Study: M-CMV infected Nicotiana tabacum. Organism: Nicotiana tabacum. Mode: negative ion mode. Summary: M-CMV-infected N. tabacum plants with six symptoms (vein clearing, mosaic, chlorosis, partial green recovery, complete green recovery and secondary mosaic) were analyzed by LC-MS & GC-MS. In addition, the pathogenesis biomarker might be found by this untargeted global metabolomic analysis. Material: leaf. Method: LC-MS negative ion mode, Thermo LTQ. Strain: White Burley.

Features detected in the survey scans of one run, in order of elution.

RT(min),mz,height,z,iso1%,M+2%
6.24,338.5,9.1e2,-,-,-
6.24,955.3,6.9e2,-,-,-
6.25,929.3,5.0e3,-,-,-
6.25,398.6,2.3e3,-,-,-
6.25,825.7,1.3e3,-,-,-
6.25,933.0,1.1e3,-,-,-
6.25,154.1,1.0e3,-,-,-
6.25,298.3,9.0e2,-,-,-
6.25,952.3,1.4e3,-,-,-
6.26,195.0,1.4e3,-,-,-
6.26,277.2,8.9e2,-,-,-
6.27,932.2,1.2e3,-,-,-
6.28,242.9,3.8e3,1,20,-
6.28,264.9,1.3e3,-,-,-
6.28,250.2,1.1e3,-,-,-
6.29,278.8,1.8e3,-,-,-
6.29,151.0,5.3e3,-,-,-
6.29,188.1,2.0e3,-,-,-
6.29,280.3,9.5e2,-,-,-
6.29,194.2,7.9e2,-,-,-
6.30,459.1,1.1e3,-,-,-
6.30,417.0,9.0e2,-,-,-
6.30,350.4,7.5e2,-,-,-
6.30,208.1,7.2e2,-,-,-
6.30,399.0,7.1e2,-,-,-
6.30,426.9,7.0e2,-,-,-
6.31,378.8,1.2e3,-,-,-
6.31,286.7,1.1e3,-,-,-
6.31,203.0,1.1e3,-,-,-
6.31,418.0,1.0e3,-,-,-
6.31,524.5,9.6e2,-,-,-
6.31,230.0,9.1e2,-,-,-
6.31,858.8,7.9e2,-,-,-
6.31,367.8,7.5e2,-,-,-
6.31,432.4,6.9e2,-,-,-
6.32,254.5,5.7e3,-,-,-
6.32,250.7,4.4e3,-,-,-
6.32,146.0,4.2e3,-,-,-
6.32,440.8,2.1e3,1,15,-
6.32,265.0,1.3e3,-,-,-
6.32,399.9,1.2e3,-,-,-
6.32,86.2,1.1e3,-,-,-
6.32,484.8,1.1e3,-,-,-
6.32,299.2,1.1e3,-,-,-
6.32,456.8,8.6e2,-,-,-
6.32,300.4,7.1e2,-,-,-
6.32,409.7,6.9e2,-,-,-
6.33,272.8,1.9e3,-,-,-
6.33,326.1,9.6e2,-,-,-
6.33,436.9,9.4e2,-,-,-
6.33,384.8,8.5e2,-,-,-
6.33,344.7,7.1e2,-,-,-
6.33,387.7,7.0e2,-,-,-
6.33,264.3,1.3e3,-,-,-
6.33,418.8,1.3e3,-,-,-
6.33,328.4,1.1e3,-,-,-
6.33,308.9,9.7e2,-,-,-
6.33,359.0,8.0e2,-,-,-
6.33,337.1,7.8e2,-,-,-
6.33,231.0,7.3e2,-,-,-
6.33,608.8,7.0e2,-,-,-
6.34,144.2,3.3e3,-,-,-
6.35,492.6,8.2e2,-,-,-
6.35,438.9,8.2e2,-,-,-
6.35,345.1,7.6e2,-,-,-
6.36,250.2,1.8e3,-,-,-
6.36,111.0,1.5e3,-,-,-
6.36,128.0,1.3e3,-,-,-
6.36,364.5,9.5e2,-,-,-
6.36,350.7,8.7e2,-,-,-
6.36,394.9,6.9e2,-,-,-
6.37,410.8,8.3e2,-,-,-
6.37,361.0,6.9e2,-,-,-
6.38,207.0,1.5e3,-,-,-
6.38,386.8,8.4e2,-,-,-
6.38,246.2,7.2e2,-,-,-
6.38,400.3,1.6e3,-,-,-
6.38,280.6,1.5e3,-,-,-
6.38,257.2,7.0e2,-,-,-
6.38,343.9,6.9e2,-,-,-
6.39,160.3,2.0e3,-,-,-
6.39,142.1,1.5e3,-,-,-
6.39,266.8,1.3e3,-,-,-
6.39,343.0,8.1e2,-,-,-
6.40,228.2,1.5e3,-,-,-
6.40,258.9,8.5e2,-,-,-
6.40,316.8,7.2e2,-,-,-
6.41,114.1,1.7e3,-,-,-
6.41,314.9,8.3e2,-,-,-
6.42,178.2,1.9e3,-,-,-
6.42,272.3,9.9e2,-,-,-
6.42,320.8,7.7e2,-,-,-
6.42,334.2,7.3e2,-,-,-
6.42,325.5,7.1e2,-,-,-
6.43,212.1,9.9e2,-,-,-
6.43,206.2,8.8e2,-,-,-
6.44,192.2,1.3e3,-,-,-
6.44,222.2,1.0e3,-,-,-
6.45,246.9,9.3e2,-,-,-
6.46,272.6,8.4e2,-,-,-
6.46,338.5,8.0e2,-,-,-
6.47,251.1,8.4e2,-,-,-
6.50,88.2,2.8e3,-,-,-
6.51,250.3,1.9e3,-,-,-
6.51,236.1,7.3e2,-,-,-
6.52,236.7,2.0e3,-,-,-
6.52,160.2,1.2e3,-,-,-
6.55,372.4,8.0e2,-,-,-
6.56,156.2,1.4e3,-,-,-
6.59,86.2,1.5e3,-,-,-
6.61,192.9,1.7e3,-,-,-
6.65,178.2,1.7e3,-,-,-
6.68,222.1,9.6e2,-,-,-
6.85,279.1,9.0e2,-,-,-
6.88,200.2,7.2e2,-,-,-
6.94,88.3,4.2e3,-,-,-
7.07,178.2,1.7e3,-,-,-
7.15,96.1,9.9e2,-,-,-
7.20,160.2,8.5e2,-,-,-
7.31,222.1,1.4e3,-,-,-
